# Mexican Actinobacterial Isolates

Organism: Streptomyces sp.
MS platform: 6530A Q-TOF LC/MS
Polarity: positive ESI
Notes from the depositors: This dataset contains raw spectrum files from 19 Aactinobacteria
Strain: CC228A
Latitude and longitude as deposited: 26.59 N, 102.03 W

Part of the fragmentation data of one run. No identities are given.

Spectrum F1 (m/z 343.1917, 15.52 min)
10-100%: 91.0544 / 121.0645 / 122.0681 / 206.1167 / 207.1205 / 225.1331
0-10%: 58.0616 / 60.0440 / 61.0406 / 84.0419 / 92.0599 / 98.0591 / 123.0685 / 144.0558 / 145.0622 / 146.0959 / 147.0808 / 148.0822 / 150.0860 / 159.0787 / 160.0797 / 162.0939 / 172.0857 / 174.0766 / 178.0973 / 188.1065 / 189.1055 / 224.1257

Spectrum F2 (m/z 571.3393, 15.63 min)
10-100%: 80.0488 / 121.0624 / 206.1138 / 342.1638
0-10%: 98.0562 / 159.0739 / 183.2146 / 188.0967 / 224.1257 / 252.9317 / 342.8009 / 343.0490 / 345.9458 / 428.4279

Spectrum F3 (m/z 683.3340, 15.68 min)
10-100%: 121.0665 / 136.0676 / 145.0629 / 178.0856 / 188.1162 / 206.1177 / 224.1254 / 342.1782 / 537.0713
0-10%: 96.0418 / 96.0583 / 137.0558 / 227.0033 / 279.1141 / 343.0619 / 343.1834 / 521.0353

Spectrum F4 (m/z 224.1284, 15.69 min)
10-100%: 121.0599 / 176.0123 / 224.1246
0-10%: 121.0962 / 135.0867 / 171.0829 / 177.0860

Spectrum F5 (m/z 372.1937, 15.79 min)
10-100%: 57.0712 / 102.0887 / 121.0645 / 206.1124 / 216.1304 / 224.1295 / 282.0465 / 282.1567 / 347.1402 / 355.1816
0-10%: 155.0825 / 161.0964 / 202.1077 / 297.1111 / 346.1404

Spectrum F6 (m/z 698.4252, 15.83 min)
10-100%: 60.0426 / 121.0574 / 144.0577 / 159.0796 / 188.1030 / 206.1111 / 206.1356 / 342.1704
0-10%: 183.1355 / 432.9640

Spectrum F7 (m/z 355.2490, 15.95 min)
10-100%: 67.0535 / 83.0854 / 109.0998 / 109.9853 / 133.1024
0-10%: 106.0762 / 107.0824 / 208.0942 / 276.1019

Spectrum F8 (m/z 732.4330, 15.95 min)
10-100%: 121.0620 / 188.1049 / 206.1158 / 224.1378 / 342.1677
0-10%: 56.0468 / 91.0548 / 121.9738 / 145.0678 / 163.0765 / 173.8861 / 178.0833 / 187.0771 / 187.1742 / 316.0868 / 342.8333 / 342.9634 / 466.2067 / 629.0187 / 642.1440

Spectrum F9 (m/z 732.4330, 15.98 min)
10-100%: 77.0359 / 121.0582 / 145.0852 / 159.0769 / 163.0955 / 178.0882 / 188.1140 / 206.1123 / 342.1705
0-10%: 91.0533 / 101.0384 / 145.0634 / 147.0748 / 173.0820 / 206.9431 / 224.1169 / 255.8591 / 277.1263 / 342.3563

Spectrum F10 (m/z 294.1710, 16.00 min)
10-100%: 98.0606 / 121.0612 / 147.0738 / 206.1107
0-10%: 138.0188

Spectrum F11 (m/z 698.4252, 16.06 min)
10-100%: 55.0604 / 80.0480 / 91.0545 / 121.0630 / 206.1161 / 224.1304 / 342.1673 / 443.1371
0-10%: 121.1554

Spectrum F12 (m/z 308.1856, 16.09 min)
10-100%: 121.0623 / 128.0630 / 147.0848 / 161.0996 / 206.1189 / 287.2629
0-10%: 57.8961 / 207.0894 / 224.1132

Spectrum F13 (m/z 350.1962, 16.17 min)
10-100%: 72.0464 / 121.0626 / 145.0658 / 188.1049 / 266.1298
0-10%: 312.2592

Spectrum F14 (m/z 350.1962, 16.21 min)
10-100%: 121.0676 / 123.0788 / 146.0614 / 207.1181
0-10%: 83.0651

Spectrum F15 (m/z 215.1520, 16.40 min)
10-100%: 56.0575 / 69.0701 / 83.0876 / 95.0840 / 115.0627 / 121.0952 / 137.1205

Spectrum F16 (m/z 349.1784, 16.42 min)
10-100%: 121.0617 / 147.0733 / 149.0760 / 160.0758 / 214.0756 / 230.0812 / 303.1801
0-10%: 77.0339 / 161.0536 / 324.2012

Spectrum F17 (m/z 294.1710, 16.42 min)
10-100%: 93.0670 / 121.0620 / 128.0585 / 145.0630 / 196.0604 / 206.1129 / 222.1180 / 224.1218
0-10%: 70.0584 / 130.0808 / 196.1230 / 233.0479

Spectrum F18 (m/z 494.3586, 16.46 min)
10-100%: 154.1212 / 195.9961 / 228.0909 / 386.2717
0-10%: 56.0503 / 71.0456 / 73.0265 / 136.1054 / 168.1433 / 171.1419 / 203.1585 / 224.1349 / 272.1920 / 289.2258 / 290.2122 / 307.2286 / 324.2541

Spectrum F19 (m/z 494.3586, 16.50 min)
10-100%: 69.0706 / 82.0652 / 125.0959 / 152.1027 / 153.1367 / 154.1205 / 161.0967 / 171.1461 / 186.1186 / 272.1855 / 290.1963 / 307.2384 / 321.2431
0-10%: 68.9781 / 81.0745 / 107.0828 / 109.0948 / 155.0643 / 225.0158 / 244.2211 / 265.0864 / 268.0911 / 307.9852 / 324.2668 / 331.1351 / 396.0755 / 431.3247

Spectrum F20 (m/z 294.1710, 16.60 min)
10-100%: 81.0315 / 121.0624 / 145.0647 / 206.1148 / 224.1236 / 276.1765 / 288.2079
0-10%: 225.2120

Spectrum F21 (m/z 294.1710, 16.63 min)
10-100%: 98.0561 / 121.0631 / 206.1115 / 214.1095 / 224.1225
0-10%: 145.0507

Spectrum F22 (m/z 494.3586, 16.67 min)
10-100%: 85.0291 / 152.1093 / 154.1211 / 178.1163 / 181.1308 / 254.1215 / 290.2114 / 372.1233
0-10%: 171.1458 / 281.0749 / 289.2375 / 299.2269 / 307.2322 / 321.2528 / 441.3008 / 480.9376 / 482.8715

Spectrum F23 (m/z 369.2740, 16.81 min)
10-100%: 81.0676 / 97.0957 / 168.1343 / 182.1547 / 183.1414 / 199.1795 / 284.1039 / 288.0866 / 355.0979
0-10%: 69.0650 / 93.0690 / 107.0804 / 125.1007 / 165.1197 / 168.8868 / 288.1601 / 324.0155 / 334.2486

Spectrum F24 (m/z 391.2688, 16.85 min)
10-100%: 81.0656 / 133.0978 / 151.1050 / 284.1821
0-10%: 297.1163 / 328.1302 / 337.2764

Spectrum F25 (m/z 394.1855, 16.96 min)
10-100%: 119.0832 / 132.0519 / 180.0672 / 189.0807 / 206.1182
0-10%: 122.0782

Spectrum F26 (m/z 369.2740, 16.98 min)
10-100%: 56.0493 / 93.0683 / 126.0999 / 154.1220 / 167.1059 / 171.1471 / 180.1348 / 182.1507 / 306.2367 / 316.2279
0-10%: 69.0686 / 91.0475 / 101.0591 / 113.0508 / 124.1126 / 198.1470 / 298.1768 / 333.2463 / 351.2456

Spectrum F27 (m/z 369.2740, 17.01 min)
10-100%: 93.0658 / 108.0411 / 143.1027 / 154.1204 / 171.1537 / 182.1510 / 334.0473
0-10%: 109.9245 / 113.0732 / 135.1083 / 135.9935 / 169.0992 / 169.1261 / 199.1681 / 210.1316 / 233.1220 / 286.2850 / 286.3428 / 333.2458

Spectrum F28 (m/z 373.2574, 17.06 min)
10-100%: 67.0540 / 70.0374 / 70.0718 / 109.1016 / 127.1056 / 133.1008 / 138.1034 / 146.0830 / 155.1115
0-10%: 138.1395 / 268.2353

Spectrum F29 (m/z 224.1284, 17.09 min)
10-100%: 60.0421 / 121.0614 / 206.1176
0-10%: 177.0824 / 177.1072

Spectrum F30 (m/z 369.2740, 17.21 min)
10-100%: 69.0740 / 95.0742 / 137.0950 / 138.0920 / 154.1203 / 195.1749 / 196.1726 / 205.1191
0-10%: 83.0912 / 213.2019 / 333.2428
